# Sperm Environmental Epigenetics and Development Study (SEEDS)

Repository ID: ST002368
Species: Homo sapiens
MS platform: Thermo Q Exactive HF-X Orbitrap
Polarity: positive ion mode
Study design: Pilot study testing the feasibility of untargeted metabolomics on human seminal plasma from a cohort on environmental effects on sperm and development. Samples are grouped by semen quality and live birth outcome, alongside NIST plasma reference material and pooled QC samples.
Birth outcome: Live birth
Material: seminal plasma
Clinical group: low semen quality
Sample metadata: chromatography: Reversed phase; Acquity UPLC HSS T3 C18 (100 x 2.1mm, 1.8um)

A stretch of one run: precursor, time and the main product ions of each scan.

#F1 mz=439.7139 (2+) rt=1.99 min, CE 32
72.0806 421
84.0440 743
84.0808 246
101.0705 491
106.0500 999
129.1023 472
157.0618 196
175.0720 407
176.0658 774
193.0803 797
216.0983 277
239.1492 237
240.1364 252
327.1490 236
335.1639 192
355.1629 219
378.1876 196
421.7050 225
422.1960 401
430.7068 388
431.2080 202
454.2273 207

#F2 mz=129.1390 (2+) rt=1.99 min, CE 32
56.0501 44
57.0340 66
58.0652 81
68.9972 192
72.0808 57
82.0655 57
83.0497 64
83.0689 198
84.0445 999
84.0808 631
87.0075 44
101.0594 52
111.0437 61
112.1122 972
129.1389 686

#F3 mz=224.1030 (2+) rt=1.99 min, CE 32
208.0329 75
226.0436 999
227.0408 71
228.0226 91

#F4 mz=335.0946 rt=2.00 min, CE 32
53.9192 10
86.0966 15
107.1268 14
126.0547 17
203.0520 31
273.7353 12
317.0854 21
317.2155 12
335.0942 999

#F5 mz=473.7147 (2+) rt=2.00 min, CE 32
70.0656 237
84.0439 169
84.0804 257
88.0395 536
129.1030 757
133.0609 999
176.0658 160
186.1225 308
204.1346 141
226.0815 147
227.0663 378
244.0922 713
261.1546 164
348.1864 190
445.2422 497
456.1979 219
456.6946 149
465.1999 154
473.7154 313
532.2760 183
703.3305 793
704.3353 235

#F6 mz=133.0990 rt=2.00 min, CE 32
56.9425 78
86.0962 219
86.9526 46
87.1002 999

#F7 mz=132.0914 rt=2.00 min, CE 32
86.0965 999

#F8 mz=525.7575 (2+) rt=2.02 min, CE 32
84.0442 106
84.0807 51
101.0711 100
110.0712 195
129.0664 31
129.1024 74
197.1044 34
218.1500 34
221.1046 41
227.0681 50
248.9265 62
264.9296 43
282.9416 58
355.1234 61
378.9660 94
396.9760 51
431.2719 113
481.2305 50
490.2366 35
517.2437 60
525.7576 999
568.3359 69

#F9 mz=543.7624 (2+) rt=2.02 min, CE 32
84.0810 120
110.0716 241
129.1028 121
130.0864 53
147.1132 80
187.1077 90
234.1465 78
239.1519 29
321.1778 34
369.6742 78
378.9619 40
383.6819 68
418.1868 36
486.2520 170
486.7525 59
514.2587 30
534.7587 101
535.2601 70
543.7634 999
601.3013 45
629.2899 62
766.3518 31

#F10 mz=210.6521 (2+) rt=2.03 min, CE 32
70.0649 106
84.0802 89
85.0758 164
86.0966 141
96.0446 86
112.1125 602
129.1387 220
136.0761 91
143.0022 999
146.9944 82
161.0114 92
162.0917 209
164.1066 657
165.0055 182
165.0546 164
181.9836 78
182.9793 127
183.0160 302
183.1504 134
193.0021 94
208.0969 681
229.0014 316

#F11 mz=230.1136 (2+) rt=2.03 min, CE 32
70.0652 148
82.0652 280
84.0445 420
86.0966 94
102.0551 77
110.0601 999
112.0867 67
116.0711 135
128.0708 295
154.0614 51
156.5872 750
157.0864 74
158.0926 83
165.5925 228
175.1192 492
212.0991 137
221.1073 116
227.1016 57
286.1513 330
287.1423 62
304.1618 229
330.1779 102

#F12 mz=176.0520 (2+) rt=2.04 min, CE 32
56.9650 93
59.0494 248
69.0337 122
72.0049 67
81.0098 290
86.9757 65
87.0442 304
90.0151 999
90.5171 46
96.0153 64
99.0204 313
115.0235 44
124.0282 308
124.9912 97
133.0334 195
143.0017 469
161.0122 566
179.0225 280
197.0335 43
217.0385 130
235.0495 42

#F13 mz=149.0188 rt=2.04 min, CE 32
55.9344 129
62.9819 592
65.0388 134
84.9599 208
105.9350 453
106.9914 294
111.0233 216
121.0275 999

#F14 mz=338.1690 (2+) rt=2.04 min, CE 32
72.0810 763
84.0445 951
84.0808 363
101.0714 237
102.0552 289
129.1025 838
130.0865 422
147.1127 645
181.0613 191
218.0764 232
226.1205 136
227.0667 149
239.1498 101
240.1340 222
257.1613 252
258.1450 999
275.1729 232
284.0887 111
320.6502 126
355.1600 618
383.1580 125
431.2644 194

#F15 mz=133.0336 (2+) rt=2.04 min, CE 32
56.9429 96
74.9532 73
86.0967 240
86.9534 65
87.1001 999
88.9687 87
104.9640 101
118.9429 56

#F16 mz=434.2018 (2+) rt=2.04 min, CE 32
84.0448 113
84.0809 242
102.0553 45
110.0714 632
120.0653 50
129.1022 597
221.1037 74
222.1225 65
239.1127 132
240.1350 136
257.1244 96
352.1628 48
355.1595 90
360.6747 127
374.6742 81
375.1690 52
383.6787 107
403.2017 49
425.1975 209
425.6913 141
434.2015 999
628.2676 49

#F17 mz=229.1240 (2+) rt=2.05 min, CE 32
56.0498 551
58.0655 236
70.0650 186
74.0602 973
84.0446 620
86.0962 176
110.0719 999
142.0864 671
143.0020 154
161.0125 181
166.0609 445
179.0213 190
210.9904 230
225.0988 390
230.9997 292
234.1236 291
243.1089 691
247.0110 163
249.1340 205
251.1501 749
338.1835 218
356.1941 426

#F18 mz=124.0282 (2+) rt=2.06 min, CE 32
53.1350 107
56.9650 500
68.0491 256
69.0328 369
74.9751 138
78.0331 190
82.0637 116
90.0139 477
95.0483 315
96.0402 905
96.0524 999
96.0795 107
97.0274 271
99.0199 117
105.9333 302
106.0272 157
112.0394 507
140.0347 562
143.0009 679
161.0129 555
177.3434 107
179.0213 242

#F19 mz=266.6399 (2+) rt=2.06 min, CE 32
70.0652 256
72.0809 395
84.0445 650
102.0551 348
112.0871 204
115.0867 79
130.0508 159
135.0162 114
138.0910 94
157.1075 116
180.9801 92
183.1132 999
184.1144 119
193.1135 76
248.0521 92
248.6291 86
286.1510 531
287.1429 104
304.1624 344
367.2083 506
368.2102 78
403.2266 72

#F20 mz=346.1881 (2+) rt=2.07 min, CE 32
60.0445 332
72.0813 324
83.0598 152
84.0447 447
84.0813 390
86.0963 648
88.0394 785
101.0707 173
106.0504 490
110.0714 597
129.1031 557
133.0603 163
187.1078 999
259.9071 161
308.9117 155
310.1190 478
313.1785 225
322.9202 193
327.1758 257
328.1256 609
374.5471 188
477.2449 565

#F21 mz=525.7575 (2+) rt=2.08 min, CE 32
84.0444 112
84.0811 53
101.0711 101
110.0715 197
129.0668 40
129.1021 61
181.0613 29
197.1031 29
221.1037 32
227.0665 56
284.6714 30
342.2298 34
355.1281 49
404.2149 40
431.2726 117
481.2368 51
481.7383 29
490.2411 33
516.7576 31
517.2486 66
525.7583 999
568.3309 95

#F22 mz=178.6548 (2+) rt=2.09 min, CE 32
55.9347 198
56.9651 177
72.9374 314
74.9528 182
84.9598 818
90.9478 376
98.0965 214
102.9484 224
104.9632 318
105.9349 766
112.1124 345
118.9429 663
123.9455 208
132.9573 296
133.0178 323
136.9534 307
144.1020 431
149.9622 211
150.9683 215
159.9466 572
161.0125 999
163.9398 217

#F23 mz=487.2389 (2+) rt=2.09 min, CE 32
76.1967 55
84.0442 105
84.0808 185
87.0554 125
129.0680 92
129.1028 243
203.0655 84
240.0990 77
302.7899 61
426.2075 113
434.7176 108
478.7242 136
487.2360 999
643.3030 71
754.3741 166
823.9544 66

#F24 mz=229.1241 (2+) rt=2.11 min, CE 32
56.0498 424
58.0655 236
70.0652 192
74.0602 999
84.0444 524
86.0965 259
110.0716 883
142.0862 818
166.0612 424
184.9125 244
187.1457 143
200.9197 152
210.9915 298
225.0998 342
230.9990 434
234.1234 227
243.1100 593
247.0116 239
249.1347 199
251.1496 699
338.1838 201
356.1913 345

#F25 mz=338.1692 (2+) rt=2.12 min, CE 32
72.0806 404
84.0439 697
84.0804 354
102.0552 173
110.0718 380
129.1027 579
147.1130 369
162.9943 171
181.0588 163
218.0780 999
240.1335 177
258.1465 605
355.1613 325
355.4131 143

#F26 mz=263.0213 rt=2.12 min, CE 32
84.9609 223
136.9911 341
155.0022 673
173.0128 585
191.0241 383
208.9606 265
217.0028 999
235.0129 672
248.8891 365

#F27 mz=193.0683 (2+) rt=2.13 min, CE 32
56.0498 228
88.0216 165
136.0619 999
137.0645 54
170.0655 522
170.5665 82
236.0773 42
284.0812 106

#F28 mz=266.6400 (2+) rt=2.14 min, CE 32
70.0653 202
72.0810 316
84.0447 592
102.0550 358
110.0718 112
112.0875 173
115.0870 158
130.0502 165
135.0171 237
157.1089 124
183.1136 999
237.9101 153
238.0373 182
238.9900 108
248.8968 98
268.9802 99
284.0352 122
285.0172 143
286.1523 365
304.1631 304
334.4404 89
367.2101 431

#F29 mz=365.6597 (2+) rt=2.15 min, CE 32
58.6592 97
70.0652 999
84.0812 163
87.0556 411
88.0391 506
97.2389 88
110.0721 123
112.1123 108
116.0705 699
125.0686 95
126.0560 108
129.1021 111
129.1394 230
133.0606 90
136.4307 91
138.0555 282
168.0680 221
178.9779 96
319.1169 147
386.2043 115
501.2495 138
652.1863 147

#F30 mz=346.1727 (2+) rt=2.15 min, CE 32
60.0450 171
72.0809 255
84.0446 248
86.0959 271
88.0393 344
110.0708 326
112.3074 163
127.0860 173
131.1568 142
140.8343 159
142.0857 155
187.1082 999
204.0325 159
215.1040 177
295.1624 143
328.1294 293
382.2133 211
407.9057 149
428.8597 152
477.2349 607

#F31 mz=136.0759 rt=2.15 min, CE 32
55.9345 59
90.9479 69
91.0543 999
109.0649 44
118.0651 56
118.9423 49
119.0493 728
136.0792 832

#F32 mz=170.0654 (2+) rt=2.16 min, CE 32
56.0498 175
61.0108 54
88.0217 156
136.0619 999
137.0646 45
236.0776 46

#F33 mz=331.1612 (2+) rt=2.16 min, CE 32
70.0289 426
72.0809 626
74.0238 72
84.0442 83
84.0808 222
88.0395 78
101.0715 110
127.0511 114
129.1024 999
134.0443 149
145.0608 221
157.0971 91
173.0560 173
226.1188 391
239.1504 204
240.1344 267
262.1394 216
331.1563 90
372.1888 176
373.1737 329
390.1966 162
546.2834 91

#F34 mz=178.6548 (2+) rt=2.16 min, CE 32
55.9348 229
72.9375 351
74.9531 200
84.9598 999
88.0219 198
90.9480 462
102.9483 302
104.9634 378
105.9351 856
112.1126 259
118.9428 762
123.9466 287
132.9571 309
133.0172 354
136.9534 350
141.9351 239
144.1025 326
149.9610 191
150.9691 218
159.9462 651
161.0124 885
163.9404 266

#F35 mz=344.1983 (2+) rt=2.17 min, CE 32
70.0653 89
84.0443 89
86.0964 144
136.0757 114
148.0751 87
165.0552 209
182.0812 111
221.6299 156
230.6354 94
250.1075 91
260.0917 206
262.1100 77
278.1036 198
280.1177 265
287.1770 300
296.1124 176
299.6947 175
308.1136 460
326.1237 999
335.6855 838
336.1870 257
344.2007 913

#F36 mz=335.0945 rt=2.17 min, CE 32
70.0650 37
84.0802 29
86.0961 43
112.0839 39
216.8756 28
218.1360 79
299.6916 55
317.2058 45
335.0940 999

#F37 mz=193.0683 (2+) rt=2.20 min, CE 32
56.0498 215
84.9597 141
88.0218 149
100.9910 82
128.9552 43
128.9860 128
136.0619 999
146.9967 121
164.9822 56
165.0077 82
170.0654 479
170.5665 68
174.9931 104
178.9563 48
236.0772 43
284.0810 119

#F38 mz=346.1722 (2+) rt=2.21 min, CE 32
70.0654 46
72.0809 220
88.0396 73
105.0660 69
127.0865 118
142.0867 151
169.0978 64
175.1202 42
187.1080 999
188.1122 82
215.1037 134
216.0999 63
337.1741 42
390.2105 125
477.2419 614
478.2432 101

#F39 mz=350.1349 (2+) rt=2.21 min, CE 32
84.0811 148
129.1022 67
170.5684 64
217.5888 53
226.1028 327
226.5959 193
234.6180 61
235.1080 110
239.1067 57
247.1084 129
247.6015 85
274.6115 102
275.1042 88
275.6039 59
283.6158 453
284.1100 402
284.6091 75
292.6219 590
293.1236 117
341.1284 96
341.6215 149
350.1353 999

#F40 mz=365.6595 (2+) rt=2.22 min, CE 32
70.0287 127
70.0652 999
84.0447 99
84.0806 155
87.0555 577
88.0395 360
110.0708 130
116.0704 767
129.1394 84
138.0560 82
184.0712 77
185.0557 195
196.0603 75
255.1105 121
319.1152 116
340.1284 85
348.6309 101
350.1431 142
386.2090 123
484.1910 78
501.2369 281
616.2633 113

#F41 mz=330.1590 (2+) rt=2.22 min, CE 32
70.0289 169
70.0653 164
72.0809 233
84.0443 132
84.0806 108
102.0554 66
110.0606 74
112.0876 84
128.0716 83
129.1024 342
145.0614 76
166.1143 195
175.1185 151
226.1193 140
230.6348 162
240.1344 97
262.1400 65
286.6418 92
308.1640 999
308.6653 314
372.1888 70
373.1727 108

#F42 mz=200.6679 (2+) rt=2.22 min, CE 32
84.0810 153
84.9604 129
85.0769 183
86.0968 258
112.1124 999
112.9694 101
129.1397 312
136.9315 361
140.9684 95
142.1239 240
144.9966 121
154.1599 288
154.9422 447
158.1191 150
158.9800 604
159.0120 742
172.9524 346
182.9025 126
183.9121 532
186.9664 235
188.1279 748
302.7809 92

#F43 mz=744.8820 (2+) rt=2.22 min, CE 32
120.0807 102
129.1024 254
259.1856 64
616.5912 67
744.8869 999
855.5101 79

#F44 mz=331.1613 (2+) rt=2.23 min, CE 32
70.0289 470
72.0809 611
74.0237 72
84.0442 76
84.0811 216
88.0391 76
101.0710 118
127.0516 103
129.1024 999
134.0447 126
145.0609 229
157.0972 108
173.0560 198
226.1190 430
239.1507 216
240.1341 280
262.1385 227
331.1594 91
372.1878 193
373.1718 298
390.1957 179
546.2819 122

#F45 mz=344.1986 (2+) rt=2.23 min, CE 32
86.0965 106
107.0496 62
123.0448 62
136.0763 106
148.0763 74
165.0550 193
182.0822 102
221.6319 69
250.1086 115
260.0927 121
262.1082 82
278.1033 290
280.1185 192
287.1772 186
296.1133 252
298.1248 72
299.6938 107
308.1129 358
326.1237 999
335.6864 476
336.1856 132
344.2027 504

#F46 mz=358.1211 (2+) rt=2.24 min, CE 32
70.0289 346
72.0807 232
84.0447 219
84.0807 573
110.0715 320
127.0500 135
129.1019 292
225.5768 119
234.0879 146
277.6058 124
278.6167 163
282.5976 144
283.0889 115
291.6025 354
292.0997 184
300.6080 698
311.0802 141
312.0678 122
340.6003 167
349.1168 378
349.6112 349
358.1170 999

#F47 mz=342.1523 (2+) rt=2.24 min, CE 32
70.0284 83
72.0812 305
84.0442 76
84.0807 143
101.0707 138
129.1019 353
173.0557 92
225.9601 63
226.1195 62
239.1507 118
240.1345 149
262.1413 102
272.1203 78
284.6357 118
298.1262 107
333.6398 96
334.1344 79
342.1509 999
373.1709 69
546.2908 74
661.3104 192
662.3111 68

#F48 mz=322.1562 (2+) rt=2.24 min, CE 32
70.0289 173
72.0809 312
84.0447 64
84.0807 197
99.0554 86
101.0708 81
127.0505 301
129.1024 731
134.0457 85
145.0610 61
173.9863 80
215.9964 201
222.1238 66
226.1189 999
227.1211 71
239.1512 119
240.1336 282
262.1409 98
355.1617 63
372.1894 143
373.1717 364
390.2016 106

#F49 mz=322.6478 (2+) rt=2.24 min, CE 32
70.0287 255
72.0809 417
84.0441 77
84.0807 194
88.0393 76
99.0548 89
101.0708 67
127.0505 285
129.1023 856
134.0449 91
145.0603 72
215.9969 154
226.1190 999
227.1201 101
239.1508 125
240.1335 301
254.1148 73
262.1399 86
372.1870 130
373.1727 410
374.1745 77
390.1963 79

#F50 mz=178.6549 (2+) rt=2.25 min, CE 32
55.9346 236
72.9375 303
74.9527 262
84.9598 999
90.9480 474
102.9483 262
104.9632 364
105.9349 753
112.1117 213
115.0070 189
118.9428 702
123.9453 257
132.9567 321
133.0171 454
136.9533 389
141.9361 198
144.1021 258
149.9612 199
150.9687 249
159.9464 601
161.0124 895
163.9402 276

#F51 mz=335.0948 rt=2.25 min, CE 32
70.0288 43
84.0442 29
84.0800 33
124.9905 22
203.0510 24
259.2129 19
275.2543 23
303.1578 23
317.2112 22
335.0948 999

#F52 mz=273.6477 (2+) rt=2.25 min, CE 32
72.0808 323
72.9375 42
84.0812 141
129.1025 999
130.1054 41
146.0809 43
157.0976 55
164.0024 47
167.0335 47
176.0925 392
186.9925 41
239.1515 136
240.1344 105
258.8993 48
372.1847 97
373.1717 125

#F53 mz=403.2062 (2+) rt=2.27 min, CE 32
56.0499 130
60.0449 155
72.0809 254
74.0605 747
84.0445 662
84.0811 482
101.0708 294
101.5986 126
119.0817 685
129.1025 297
130.0502 606
147.0770 999
187.1054 123
199.0732 228
230.1145 257
234.1090 412
319.1613 117
359.2246 122
403.2006 427
572.3073 163
576.2912 371
806.6941 157

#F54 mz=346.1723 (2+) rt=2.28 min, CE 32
72.0810 209
88.0392 81
105.0662 63
127.0870 110
142.0858 119
169.0970 63
187.1079 999
188.1122 48
215.1034 94
216.0990 65
390.2107 140
477.2436 571
478.2437 101

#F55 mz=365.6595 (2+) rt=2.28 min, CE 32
70.0289 288
70.0653 999
84.0445 174
84.0811 80
87.0554 598
88.0393 300
110.0711 115
112.0880 79
116.0708 762
150.0196 68
167.0451 92
168.0299 82
185.0561 302
255.1085 117
272.1383 97
340.1227 66
386.2115 149
387.1672 71
501.2399 363
502.2365 81
557.1968 72
616.2614 131

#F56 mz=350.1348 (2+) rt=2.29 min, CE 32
84.0446 123
84.0810 144
110.0719 75
129.1021 99
170.5690 83
191.9714 105
226.1029 352
226.5958 236
235.1106 133
245.9451 67
247.1094 130
247.6030 73
263.9581 147
274.6124 75
275.1047 153
283.6158 447
284.1101 391
292.6214 641
293.1249 114
341.1270 83
341.6206 169
350.1334 999

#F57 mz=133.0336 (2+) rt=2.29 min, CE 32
56.9426 579
70.0739 41
72.9372 314
74.9529 440
86.0964 292
86.9528 323
87.1002 999
88.9328 125
88.9686 389
89.9403 41
90.9479 255
100.9328 205
100.9458 40
102.9482 174
104.9635 684
118.9425 412
136.9529 55

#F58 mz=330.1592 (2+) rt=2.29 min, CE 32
70.0290 185
70.0655 204
72.0809 238
84.0445 174
84.0807 104
110.0603 84
112.0869 154
128.0708 92
129.1024 342
166.1147 139
175.1198 212
226.1188 130
230.6342 269
239.1511 84
240.1329 167
262.1384 86
286.6443 92
308.1649 999
308.6658 281
372.1858 78
373.1730 91
390.1979 85

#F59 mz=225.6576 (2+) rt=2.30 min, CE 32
72.0801 70
84.0802 89
85.0756 75
112.1123 221
127.0493 103
129.1377 126
148.0374 337
178.9863 291
179.0202 61
181.9150 100
189.0074 76
207.0329 530
208.0307 143
208.0979 109
209.0326 482
211.0032 181
217.1430 64
228.0427 999
229.0065 894
230.0013 201
238.1079 248
247.0103 82

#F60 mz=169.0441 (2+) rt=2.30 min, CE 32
72.9378 399
83.0073 734
88.9690 239
90.0147 265
90.9485 341
92.0129 417
99.0220 206
104.9634 760
105.9353 414
106.9453 371
108.9597 639
110.0605 407
118.9419 234
123.0557 999
125.0717 460
127.0872 192
128.9871 376
132.9584 769
150.9669 895
151.0874 258
152.0343 333
186.9354 305

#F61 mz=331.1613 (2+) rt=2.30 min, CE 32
70.0289 426
72.0810 616
74.0239 69
84.0806 200
101.0717 123
127.0511 107
129.1024 999
134.0458 115
145.0606 186
157.0984 107
173.0561 174
222.1246 76
226.1193 421
239.1495 211
240.1338 292
244.1323 81
262.1407 245
372.1850 197
373.1712 304
390.2002 186
489.2685 80
546.2927 104

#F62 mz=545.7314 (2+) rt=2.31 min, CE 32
84.0445 119
84.0809 193
101.0711 87
102.0550 40
110.0715 370
129.1024 235
167.0933 71
181.0608 41
195.0878 149
227.0665 74
244.0927 42
276.1551 93
314.1359 52
355.1252 65
470.2354 48
472.2050 170
472.7038 75
536.7267 85
537.2232 64
545.7321 999
607.2994 41
621.2271 41

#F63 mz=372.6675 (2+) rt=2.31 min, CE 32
70.0652 752
84.0445 231
84.0807 277
87.0554 300
88.0394 240
102.0547 142
103.0544 91
110.0716 209
116.0710 552
120.0810 999
129.1022 516
199.0715 103
216.0954 165
255.1100 96
326.1256 85
355.6378 168
356.1414 91
386.2091 167
442.2260 86
447.9023 216
448.2322 162
501.2437 265
